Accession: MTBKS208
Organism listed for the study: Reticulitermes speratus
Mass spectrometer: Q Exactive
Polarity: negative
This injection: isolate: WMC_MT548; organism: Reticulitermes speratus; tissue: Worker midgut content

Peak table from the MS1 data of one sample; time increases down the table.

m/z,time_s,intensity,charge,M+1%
304.9140,154,2.8e5,-,-
362.8751,154,2.8e5,-,-
361.8896,154,2.4e5,-,-
349.8671,154,2.0e5,-,-
319.8891,154,1.1e5,-,-
221.0243,154,1.1e5,-,-
494.7892,154,1.0e5,-,-
319.9054,154,8.6e4,-,-
338.8587,154,8.4e4,-,-
478.8160,154,8.2e4,-,-
388.8744,154,8.1e4,-,-
322.8865,154,8.0e4,-,-
333.8945,154,7.8e4,-,-
429.8769,154,7.7e4,-,-
445.8499,154,7.7e4,-,-
348.8700,154,6.6e4,-,-
505.8006,154,5.7e4,-,-
401.8817,154,5.6e4,-,-
307.8557,156,2.8e5,-,-
320.8859,156,2.0e5,-,-
365.8832,156,1.5e5,-,-
482.8106,156,7.4e4,-,-
437.8132,156,7.0e4,-,-
453.7862,156,6.7e4,-,-
521.7729,156,6.3e4,-,-
443.8306,156,5.5e4,-,-
305.8601,156,4.9e4,-,-
350.9128,156,4.5e4,-,-
363.8925,160,7.8e4,-,-
233.1542,163,5.7e5,1,18
391.8872,163,1.4e5,-,-
371.9004,163,8.2e4,-,-
250.1446,165,8.7e4,1,19
420.2498,168,2.2e5,1,31
306.0762,168,2.1e5,1,11
254.9563,168,1.6e5,-,-
374.2444,168,1.6e5,1,17
387.8928,168,7.1e4,-,-
412.8518,168,5.9e4,-,-
328.0581,168,5.7e4,-,-
323.8999,170,1.9e5,-,-
606.0733,172,6.1e4,-,-
407.8610,172,5.2e4,-,-
363.8756,172,4.9e4,-,-
336.8584,173,9.2e4,-,-
440.9106,180,8.7e4,1,14
242.9754,180,4.9e4,-,-
222.9841,184,9.7e4,-,-
395.8637,184,4.8e4,-,-
336.8584,190,3.7e5,1,11
270.9707,190,2.1e5,-,-
472.8325,190,8.0e4,-,-
424.8321,190,7.8e4,-,-
521.7728,190,6.3e4,-,-
488.8071,190,5.0e4,-,-
334.8630,190,4.7e4,-,-
266.9518,194,1.1e5,-,-
334.9391,194,9.4e4,-,-
295.9049,194,8.4e4,-,-
469.7797,201,1.5e5,-,-
500.7830,201,8.5e4,-,-
539.7853,201,4.6e4,-,-
362.9337,203,9.5e4,-,-
366.9111,207,8.5e4,-,-
336.8583,210,1.5e5,-,-
288.9268,210,4.6e4,-,-
293.1758,212,9.7e5,1,16
236.1048,212,1.4e5,-,-
409.1441,214,1.5e5,1,23
361.1630,214,1.1e5,-,-
438.0971,214,7.7e4,-,-
253.9600,224,4.7e4,-,-
256.9548,228,1.3e6,-,-
336.8583,228,3.0e5,-,-
278.9023,228,1.7e5,1,7
346.8894,228,1.3e5,-,-
338.8584,228,9.6e4,-,-
472.8324,228,9.5e4,-,-
375.8428,228,9.4e4,-,-
335.8615,228,8.6e4,-,-
466.8155,228,6.3e4,-,-
326.9024,228,5.7e4,-,-
424.8321,228,5.5e4,-,-
521.7725,228,5.5e4,-,-
324.9079,228,5.2e4,-,-
534.8033,228,5.0e4,-,-
258.9517,258,5.7e4,-,-
294.9463,262,1.3e5,-,-
327.8769,269,5.3e4,-,-
298.9234,300,4.6e4,-,-
336.9303,311,5.2e4,-,-
257.9540,313,6.2e4,-,-
272.9672,337,5.9e4,-,-
265.1477,365,8.3e5,1,14
333.1350,365,6.5e4,-,-
280.9404,367,5.8e4,-,-
297.1526,377,1.3e5,-,-
354.0609,377,5.0e4,-,-
336.8585,379,1.1e5,-,-
472.8340,379,5.4e4,-,-
